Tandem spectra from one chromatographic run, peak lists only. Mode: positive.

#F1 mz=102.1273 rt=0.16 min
[
60.079 = 27
60.043 = 100
]

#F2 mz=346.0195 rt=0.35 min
[
327.990 = 11
320.021 = 10
302.011 = 100
285.980 = 9
260.002 = 9
258.024 = 8
212.021 = 8
198.005 = 5
186.942 = 47
183.024 = 5
172.977 = 16
170.998 = 5
169.976 = 7
160.976 = 6
141.095 = 6
115.116 = 10
97.969 = 8
80.944 = 8
]

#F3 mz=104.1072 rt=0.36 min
[
60.080 = 100
59.075 = 8
58.064 = 74
]

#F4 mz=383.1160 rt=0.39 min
[
300.946 = 75
284.972 = 58
218.943 = 59
202.969 = 41
136.940 = 100
120.965 = 8
]

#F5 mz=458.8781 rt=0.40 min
[
458.879 = 32
449.225 = 12
448.977 = 45
448.808 = 13
398.922 = 23
376.935 = 18
366.969 = 9
316.921 = 36
300.947 = 34
294.874 = 96
292.874 = 21
284.973 = 100
278.900 = 19
234.919 = 14
218.942 = 28
202.969 = 50
136.940 = 30
114.893 = 43
]

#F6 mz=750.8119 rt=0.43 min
[
750.812 = 49
695.428 = 39
694.852 = 60
596.878 = 100
562.928 = 35
554.852 = 34
514.871 = 30
498.903 = 30
496.902 = 34
472.857 = 42
398.925 = 33
318.917 = 54
316.918 = 63
300.943 = 31
292.874 = 84
234.915 = 49
218.942 = 50
136.938 = 30
]

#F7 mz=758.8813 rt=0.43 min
[
758.882 = 100
751.114 = 24
660.898 = 26
594.871 = 39
578.900 = 71
570.830 = 27
562.923 = 33
496.899 = 46
480.926 = 58
472.851 = 27
464.954 = 24
398.922 = 31
316.919 = 79
300.945 = 65
292.873 = 48
234.915 = 24
218.942 = 38
136.939 = 24
]

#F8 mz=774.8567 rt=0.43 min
[
774.849 = 67
758.883 = 74
676.879 = 32
660.900 = 15
594.878 = 45
578.901 = 72
562.930 = 21
496.898 = 47
480.924 = 67
464.952 = 15
414.896 = 18
398.920 = 37
332.894 = 18
316.919 = 100
300.945 = 50
234.915 = 17
218.943 = 41
136.940 = 27
]

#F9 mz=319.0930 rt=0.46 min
[
319.093 = 100
317.196 = 2
317.132 = 5
317.089 = 4
317.058 = 7
316.919 = 9
295.190 = 3
295.015 = 5
294.932 = 2
274.908 = 3
256.984 = 2
236.914 = 4
234.916 = 6
220.941 = 7
218.941 = 16
138.937 = 24
136.940 = 20
94.930 = 4
]

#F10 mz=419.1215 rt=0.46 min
[
419.123 = 100
415.286 = 4
415.224 = 18
415.170 = 4
415.152 = 7
414.900 = 8
337.103 = 3
332.886 = 5
319.143 = 2
319.093 = 44
317.130 = 7
317.065 = 7
316.920 = 28
234.914 = 14
218.942 = 15
178.873 = 3
176.873 = 6
136.939 = 12
]

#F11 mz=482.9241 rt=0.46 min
[
482.919 = 8
422.879 = 8
419.211 = 12
419.170 = 5
419.124 = 100
415.153 = 8
319.128 = 5
319.098 = 24
318.940 = 6
318.920 = 6
316.919 = 18
234.914 = 7
220.942 = 9
218.941 = 13
176.874 = 6
160.899 = 10
138.938 = 8
136.943 = 10
]

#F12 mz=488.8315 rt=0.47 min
[
487.256 = 11
483.192 = 20
483.140 = 45
444.912 = 11
428.939 = 33
422.876 = 10
419.199 = 16
419.121 = 100
391.153 = 10
324.902 = 14
319.089 = 12
318.930 = 9
292.875 = 13
234.914 = 31
176.874 = 10
160.900 = 16
136.941 = 9
112.897 = 13
]

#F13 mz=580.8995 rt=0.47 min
[
579.350 = 100
579.289 = 7
579.203 = 28
579.142 = 9
520.868 = 16
499.106 = 8
497.186 = 14
497.165 = 10
480.922 = 17
340.871 = 7
317.094 = 8
316.918 = 19
300.946 = 15
234.910 = 10
218.942 = 20
176.875 = 14
160.901 = 12
136.939 = 12
]

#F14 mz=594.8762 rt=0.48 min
[
581.326 = 100
580.342 = 13
579.392 = 10
579.349 = 40
579.326 = 26
579.203 = 13
520.861 = 17
518.855 = 14
496.894 = 13
482.916 = 9
425.136 = 13
419.126 = 13
319.100 = 15
318.933 = 13
316.920 = 12
218.945 = 18
160.897 = 13
136.945 = 11
]

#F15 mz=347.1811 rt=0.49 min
[
347.184 = 100
329.212 = 7
303.032 = 50
264.980 = 17
212.132 = 6
197.132 = 6
182.963 = 6
180.974 = 4
169.011 = 5
166.950 = 4
157.097 = 7
144.992 = 3
142.105 = 10
121.075 = 5
116.124 = 4
115.122 = 3
114.893 = 3
72.083 = 4
]

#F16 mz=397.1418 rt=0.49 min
[
397.142 = 100
387.280 = 5
387.233 = 26
387.180 = 64
387.121 = 5
387.085 = 5
386.970 = 11
362.270 = 12
347.182 = 23
347.067 = 6
347.021 = 10
344.264 = 29
326.254 = 5
305.095 = 9
303.033 = 9
299.100 = 5
247.006 = 9
136.939 = 8
]

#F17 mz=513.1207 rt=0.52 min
[
513.123 = 100
511.493 = 1
469.158 = 20
469.126 = 1
453.168 = 32
]

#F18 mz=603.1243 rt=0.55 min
[
603.127 = 100
521.309 = 84
455.169 = 31
453.167 = 22
439.200 = 4
]

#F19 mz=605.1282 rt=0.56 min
[
605.126 = 100
603.129 = 59
521.307 = 16
455.166 = 5
453.164 = 15
425.133 = 3
]

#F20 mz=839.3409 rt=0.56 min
[
839.338 = 11
453.167 = 100
425.136 = 23
]

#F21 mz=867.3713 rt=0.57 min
[
867.368 = 23
455.057 = 5
454.880 = 6
454.722 = 9
454.556 = 17
454.410 = 5
454.381 = 6
454.244 = 6
454.057 = 8
453.166 = 100
]

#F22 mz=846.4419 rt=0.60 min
[
846.438 = 27
432.236 = 45
415.210 = 100
281.138 = 10
135.080 = 4
119.086 = 13
]

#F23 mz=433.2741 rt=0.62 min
[
416.214 = 100
415.210 = 6
282.141 = 15
281.138 = 9
136.084 = 21
135.080 = 37
120.089 = 52
119.086 = 80
107.086 = 5
]

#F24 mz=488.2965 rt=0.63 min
[
488.296 = 16
473.264 = 100
416.213 = 35
415.211 = 6
74.098 = 8
]

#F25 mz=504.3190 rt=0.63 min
[
504.318 = 65
488.298 = 39
488.265 = 4
487.233 = 12
473.262 = 100
433.244 = 6
416.212 = 38
415.207 = 7
374.261 = 11
119.085 = 14
89.115 = 11
88.114 = 26
]

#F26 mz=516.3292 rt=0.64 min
[
516.330 = 100
514.315 = 59
514.182 = 16
473.263 = 6
472.175 = 3
415.212 = 12
102.128 = 77
101.108 = 4
]

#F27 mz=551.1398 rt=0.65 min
[
551.141 = 7
516.331 = 19
514.314 = 5
453.166 = 100
]

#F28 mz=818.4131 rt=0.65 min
[
818.422 = 21
551.316 = 12
551.140 = 6
516.328 = 6
453.166 = 100
432.236 = 48
415.210 = 96
404.213 = 6
387.187 = 20
281.140 = 6
119.084 = 14
]

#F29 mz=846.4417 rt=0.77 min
[
846.442 = 11
432.238 = 26
415.211 = 100
281.138 = 6
119.086 = 9
]

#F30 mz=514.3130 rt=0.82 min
[
514.316 = 27
437.193 = 100
415.212 = 5
100.112 = 5
]

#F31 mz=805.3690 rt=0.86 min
[
805.369 = 23
453.168 = 49
437.194 = 100
391.165 = 8
]

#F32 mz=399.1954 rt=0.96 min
[
399.192 = 75
343.129 = 100
338.969 = 6
287.067 = 21
283.109 = 6
235.146 = 5
227.046 = 13
175.014 = 5
119.085 = 32
83.050 = 4
]

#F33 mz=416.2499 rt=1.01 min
[
416.251 = 6
399.192 = 100
371.197 = 5
343.129 = 89
315.132 = 5
287.066 = 18
283.109 = 5
235.147 = 5
227.045 = 7
135.079 = 5
133.065 = 8
120.088 = 13
119.085 = 40
]

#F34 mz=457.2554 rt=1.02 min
[
457.249 = 61
440.268 = 7
423.327 = 10
423.230 = 9
423.156 = 100
416.219 = 7
406.159 = 5
399.205 = 5
399.190 = 12
373.218 = 6
355.213 = 7
350.100 = 6
346.027 = 6
343.130 = 19
198.991 = 7
161.131 = 21
119.086 = 7
59.063 = 20
]

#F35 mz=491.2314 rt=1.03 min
[
491.233 = 66
457.312 = 24
457.251 = 100
440.264 = 12
432.213 = 16
431.204 = 9
423.330 = 12
423.239 = 26
423.154 = 63
415.267 = 8
409.162 = 8
406.156 = 11
373.233 = 10
355.215 = 24
343.134 = 9
198.989 = 11
161.133 = 11
59.062 = 25
]

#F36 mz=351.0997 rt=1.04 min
[
351.104 = 93
345.253 = 13
344.310 = 50
344.265 = 13
344.237 = 65
344.163 = 13
327.079 = 100
277.104 = 15
277.083 = 27
251.045 = 14
233.037 = 35
231.083 = 10
225.179 = 14
218.066 = 10
193.064 = 31
175.000 = 9
171.080 = 15
127.085 = 11
]

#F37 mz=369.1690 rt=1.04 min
[
351.323 = 11
351.237 = 16
351.215 = 38
351.167 = 43
351.102 = 100
344.323 = 16
344.305 = 16
334.290 = 21
327.075 = 47
319.228 = 10
291.222 = 10
278.087 = 38
277.083 = 48
230.251 = 13
193.065 = 35
173.095 = 30
145.100 = 17
133.069 = 23
]

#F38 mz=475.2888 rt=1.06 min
[
475.294 = 7
468.308 = 100
460.265 = 16
450.299 = 10
440.252 = 6
415.212 = 10
184.073 = 37
120.089 = 6
119.085 = 13
]

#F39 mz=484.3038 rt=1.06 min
[
484.303 = 10
475.285 = 8
468.304 = 100
467.355 = 14
467.321 = 4
460.270 = 15
458.257 = 5
450.291 = 17
440.242 = 10
327.203 = 15
264.133 = 10
262.109 = 8
184.070 = 15
133.084 = 6
88.112 = 14
]

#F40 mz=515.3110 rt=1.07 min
[
515.311 = 93
502.313 = 100
457.256 = 15
439.245 = 10
415.208 = 4
263.127 = 7
261.112 = 11
119.084 = 5
59.062 = 18
]

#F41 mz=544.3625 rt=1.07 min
[
515.310 = 100
502.310 = 18
468.320 = 4
457.285 = 6
263.129 = 5
261.110 = 5
184.073 = 48
88.113 = 24
]

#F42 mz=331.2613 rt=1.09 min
[
331.261 = 7
321.239 = 100
314.145 = 16
313.127 = 9
205.082 = 7
150.027 = 12
149.023 = 18
92.056 = 7
91.055 = 7
]

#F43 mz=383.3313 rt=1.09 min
[
383.331 = 100
349.271 = 8
331.263 = 8
331.219 = 24
331.168 = 13
321.299 = 6
321.237 = 70
314.153 = 24
301.145 = 17
217.129 = 4
206.089 = 4
205.085 = 4
157.097 = 3
150.034 = 12
149.023 = 16
145.100 = 3
133.066 = 10
81.068 = 4
]

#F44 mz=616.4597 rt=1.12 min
[
616.464 = 14
568.339 = 100
558.167 = 6
557.165 = 67
550.331 = 6
498.148 = 9
184.073 = 51
]

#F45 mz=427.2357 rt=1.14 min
[
419.180 = 68
417.848 = 4
398.326 = 100
398.204 = 30
397.199 = 13
264.132 = 7
59.063 = 11
]

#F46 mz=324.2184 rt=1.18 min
[
324.218 = 26
301.139 = 100
279.160 = 31
279.089 = 10
274.284 = 6
274.275 = 7
219.056 = 10
205.083 = 12
204.997 = 6
198.983 = 5
191.068 = 13
167.035 = 8
149.022 = 95
139.021 = 5
]

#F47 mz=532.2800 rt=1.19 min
[
532.278 = 75
526.292 = 71
516.304 = 25
473.203 = 9
457.236 = 12
385.273 = 100
]

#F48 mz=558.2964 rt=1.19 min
[
558.294 = 91
542.319 = 100
532.278 = 7
499.223 = 21
483.245 = 29
337.272 = 12
162.955 = 4
146.981 = 5
]

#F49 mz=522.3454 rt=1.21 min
[
522.344 = 100
504.332 = 3
448.342 = 30
186.078 = 14
185.076 = 20
184.073 = 49
125.001 = 2
]

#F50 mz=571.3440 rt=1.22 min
[
571.346 = 100
553.341 = 8
547.348 = 81
544.337 = 29
529.344 = 5
526.325 = 8
186.078 = 18
185.077 = 12
184.073 = 47
]

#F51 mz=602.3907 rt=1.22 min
[
602.391 = 9
571.347 = 25
547.350 = 10
544.339 = 100
526.330 = 4
184.073 = 28
]

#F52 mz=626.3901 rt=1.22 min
[
626.390 = 10
602.392 = 6
571.350 = 15
568.338 = 79
550.329 = 5
544.338 = 100
526.331 = 4
184.073 = 39
]

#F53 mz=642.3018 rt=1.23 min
[
642.306 = 98
626.393 = 6
626.327 = 12
582.285 = 18
571.350 = 5
568.337 = 100
550.325 = 6
544.338 = 47
526.254 = 6
343.196 = 6
184.072 = 17
]

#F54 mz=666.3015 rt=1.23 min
[
666.305 = 58
642.307 = 100
626.396 = 5
606.286 = 17
582.284 = 22
568.337 = 45
550.253 = 4
544.342 = 21
526.263 = 14
343.194 = 11
]

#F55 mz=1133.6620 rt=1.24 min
[
1133.652 = 100
1109.649 = 52
1099.154 = 3
1098.654 = 2
1087.661 = 3
590.321 = 8
566.319 = 16
507.246 = 4
]

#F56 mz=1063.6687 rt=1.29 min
[
1063.666 = 100
1060.253 = 1
647.438 = 1
623.438 = 1
568.337 = 1
544.339 = 11
526.327 = 1
520.338 = 10
502.327 = 1
184.072 = 3
]

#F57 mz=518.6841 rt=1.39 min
[
502.333 = 9
496.341 = 5
473.198 = 15
460.253 = 9
459.247 = 100
335.256 = 6
314.278 = 4
313.273 = 46
184.073 = 37
146.981 = 35
104.106 = 5
]

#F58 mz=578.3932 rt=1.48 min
[
578.388 = 6
520.338 = 100
518.320 = 17
502.328 = 12
184.073 = 32
]

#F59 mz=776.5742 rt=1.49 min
[
776.571 = 100
688.518 = 49
591.356 = 13
503.305 = 8
177.112 = 3
133.085 = 4
]

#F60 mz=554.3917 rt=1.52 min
[
554.392 = 10
546.354 = 30
496.339 = 100
478.328 = 5
184.073 = 41
]

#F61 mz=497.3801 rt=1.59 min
[
495.755 = 5
479.333 = 46
314.277 = 6
185.076 = 31
184.073 = 100
125.000 = 8
105.111 = 6
104.108 = 20
]

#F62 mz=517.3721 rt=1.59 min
[
517.370 = 33
497.342 = 48
479.332 = 21
314.279 = 8
185.076 = 30
184.073 = 100
124.999 = 11
]

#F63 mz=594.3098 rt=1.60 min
[
594.305 = 91
561.396 = 100
556.440 = 34
534.283 = 8
478.258 = 7
371.225 = 11
104.107 = 4
]

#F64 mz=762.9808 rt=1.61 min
[
762.982 = 5
594.373 = 4
594.306 = 100
561.399 = 45
556.440 = 16
534.281 = 13
478.330 = 5
478.261 = 11
475.215 = 6
449.199 = 5
104.107 = 8
]

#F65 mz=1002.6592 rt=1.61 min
[
1002.661 = 17
992.675 = 31
991.670 = 100
926.519 = 5
763.476 = 12
762.977 = 18
594.310 = 9
561.396 = 5
518.321 = 16
497.343 = 7
496.338 = 30
478.332 = 5
]

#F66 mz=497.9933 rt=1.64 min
[
496.337 = 4
480.335 = 31
479.332 = 15
186.077 = 19
185.076 = 36
184.073 = 100
124.999 = 7
105.111 = 7
104.108 = 21
86.097 = 4
]

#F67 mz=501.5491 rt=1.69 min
[
483.351 = 10
482.333 = 6
473.343 = 100
468.388 = 6
442.273 = 7
187.080 = 5
186.076 = 8
185.077 = 6
184.072 = 9
104.106 = 4
]

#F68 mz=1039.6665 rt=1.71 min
[
1039.669 = 100
991.671 = 47
544.337 = 8
518.320 = 7
496.339 = 23
478.328 = 2
]

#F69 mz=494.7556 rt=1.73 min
[
478.328 = 26
478.269 = 9
477.379 = 12
477.213 = 15
467.205 = 12
459.349 = 9
450.198 = 13
449.198 = 28
441.379 = 7
436.176 = 18
435.165 = 22
393.198 = 10
229.002 = 16
185.074 = 10
184.072 = 100
125.000 = 7
104.106 = 14
88.113 = 19
]

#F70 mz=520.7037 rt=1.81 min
[
502.330 = 6
461.252 = 7
429.320 = 100
426.359 = 48
184.073 = 36
]

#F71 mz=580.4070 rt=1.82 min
[
580.407 = 8
540.365 = 19
522.355 = 100
504.343 = 7
184.073 = 18
]

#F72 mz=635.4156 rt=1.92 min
[
635.412 = 100
614.481 = 46
415.253 = 15
]

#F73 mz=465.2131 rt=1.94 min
[
465.220 = 17
435.170 = 72
417.161 = 6
379.109 = 9
331.146 = 57
313.133 = 8
299.120 = 11
281.106 = 8
237.164 = 27
235.148 = 100
229.002 = 34
223.149 = 11
222.136 = 5
220.125 = 27
197.073 = 9
183.042 = 11
165.032 = 10
119.086 = 12
]

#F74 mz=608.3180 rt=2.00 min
[
608.324 = 100
550.378 = 1
548.301 = 9
526.431 = 32
509.404 = 3
492.275 = 8
489.228 = 3
463.212 = 3
451.214 = 2
327.202 = 15
216.977 = 1
177.112 = 1
133.087 = 1
104.107 = 2
]

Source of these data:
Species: Mus musculus
Sample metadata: material: plasma; time: 10 months; treatment: maternal control diet plus BPA
Project: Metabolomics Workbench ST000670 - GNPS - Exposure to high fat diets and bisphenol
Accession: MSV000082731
